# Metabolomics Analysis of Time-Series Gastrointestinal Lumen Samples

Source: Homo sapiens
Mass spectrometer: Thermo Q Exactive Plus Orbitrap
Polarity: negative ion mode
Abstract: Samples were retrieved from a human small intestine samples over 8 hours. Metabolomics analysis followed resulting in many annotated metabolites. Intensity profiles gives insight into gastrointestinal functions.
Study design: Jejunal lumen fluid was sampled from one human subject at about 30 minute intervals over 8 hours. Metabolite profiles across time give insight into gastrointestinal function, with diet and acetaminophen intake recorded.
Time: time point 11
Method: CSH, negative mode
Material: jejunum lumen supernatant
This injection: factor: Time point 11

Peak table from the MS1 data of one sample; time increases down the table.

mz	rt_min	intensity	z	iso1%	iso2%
812.6161	5.67	3.1e5	1	62	-
536.5025	5.67	2.1e5	-	-	-
492.3607	5.67	1.7e5	-	-	-
394.2617	5.67	1.7e5	-	-	-
212.0993	5.67	1.7e5	-	-	-
793.5779	5.67	1.3e5	-	-	-
264.0156	5.67	1.1e5	-	-	-
334.1054	5.67	1.0e5	-	-	-
582.5087	5.68	3.5e5	1	37	-
116.9269	5.68	1.5e5	-	-	-
816.6199	5.69	1.3e5	-	-	-
440.9475	5.69	1.0e5	-	-	-
792.5748	5.70	2.1e5	-	-	-
396.9294	5.70	1.5e5	-	-	-
577.4129	5.70	1.3e5	-	-	-
409.2433	5.70	1.1e5	-	-	-
116.9708	5.71	1.5e5	-	-	-
240.9446	5.71	9.4e4	-	-	-
213.1353	5.71	1.5e5	-	-	-
370.8672	5.71	1.1e5	-	-	-
286.9109	5.73	3.8e5	-	-	-
213.0889	5.73	1.6e5	-	-	-
314.9267	5.75	2.3e5	-	-	-
218.9624	5.75	1.0e5	-	-	-
213.0146	5.75	1.0e5	-	-	-
215.0811	5.75	9.9e4	-	-	-
366.9924	5.75	9.7e4	-	-	-
212.0139	5.76	8.8e5	-	-	-
445.2201	5.76	3.1e5	1	16	-
310.9011	5.76	1.9e5	-	-	-
908.6496	5.76	1.3e5	-	-	-
599.4989	5.76	1.2e5	-	-	-
919.0140	5.76	1.1e5	-	-	-
214.0800	5.77	8.5e5	1	13	-
213.0210	5.77	1.5e5	-	-	-
932.0199	5.77	1.2e5	1	76	-
780.5741	5.77	1.1e5	-	-	-
374.8933	5.77	1.1e5	-	-	-
598.4957	5.78	2.7e5	-	-	-
600.4923	5.78	9.7e4	-	-	-
212.0516	5.79	2.8e5	-	-	-
800.6159	5.79	1.9e5	1	54	-
1164.7585	5.79	1.2e5	-	-	-
135.0343	5.80	2.4e5	-	-	-
828.6185	5.80	1.9e5	1	30	-
804.5751	5.80	4.3e5	1	51	-
768.5973	5.80	2.0e5	-	-	-
806.5739	5.82	1.7e5	-	-	-
626.3354	5.82	1.6e5	1	62	-
215.0808	5.82	1.1e5	-	-	-
119.0235	5.82	9.5e4	-	-	-
126.9997	5.83	9.6e5	-	-	-
212.0994	5.83	2.4e5	-	-	-
135.0341	5.83	2.2e5	-	-	-
566.3399	5.83	1.2e5	-	-	-
336.9088	5.83	9.5e4	-	-	-
212.0210	5.84	6.7e5	-	-	-
288.9077	5.84	2.3e5	-	-	-
240.9445	5.84	9.8e4	-	-	-
213.1327	5.84	1.4e5	-	-	-
382.9142	5.84	1.3e5	-	-	-
616.5063	5.84	1.2e5	-	-	-
201.0242	5.84	9.6e4	-	-	-
447.2168	5.85	1.2e5	-	-	-
268.9003	5.85	1.2e5	-	-	-
213.0890	5.86	1.7e5	-	-	-
215.0808	5.86	9.3e4	-	-	-
276.9422	5.86	1.1e5	-	-	-
381.0082	5.87	9.9e4	-	-	-
137.0259	5.89	1.3e5	-	-	-
214.0802	5.89	8.2e5	-	-	-
135.0343	5.89	2.3e5	-	-	-
254.9600	5.90	2.2e5	-	-	-
571.4956	5.90	2.5e5	1	43	22
477.3912	5.91	1.0e5	-	-	-
269.0876	5.91	9.8e4	-	-	-
242.9844	5.91	9.2e4	-	-	-
598.5403	5.91	2.2e5	1	27	-
595.5406	5.91	1.4e5	-	-	-
201.0241	5.91	9.3e4	-	-	-
574.4955	5.92	6.4e5	1	39	24
220.0188	5.92	1.3e5	-	-	-
601.5149	5.93	1.2e5	-	-	-
426.9319	5.93	1.1e5	-	-	-
212.0139	5.94	9.8e5	-	-	-
396.9294	5.94	1.4e5	-	-	-
826.6317	5.95	6.3e5	1	47	16
297.9966	5.95	1.5e5	-	-	-
890.6378	5.96	3.0e5	1	71	-
212.9266	5.97	2.8e5	-	-	-
213.0151	5.97	9.8e4	-	-	-
212.1265	5.98	8.9e5	-	-	-
212.0958	5.98	2.5e5	-	-	-
157.0854	5.99	1.3e5	-	-	-
212.0139	6.00	9.3e5	-	-	-
464.3284	6.00	4.6e5	-	-	-
710.5014	6.00	4.3e5	-	-	-
832.6408	6.00	2.1e5	-	-	-
577.4130	6.00	2.0e5	-	-	-
772.6197	6.00	1.8e5	-	-	-
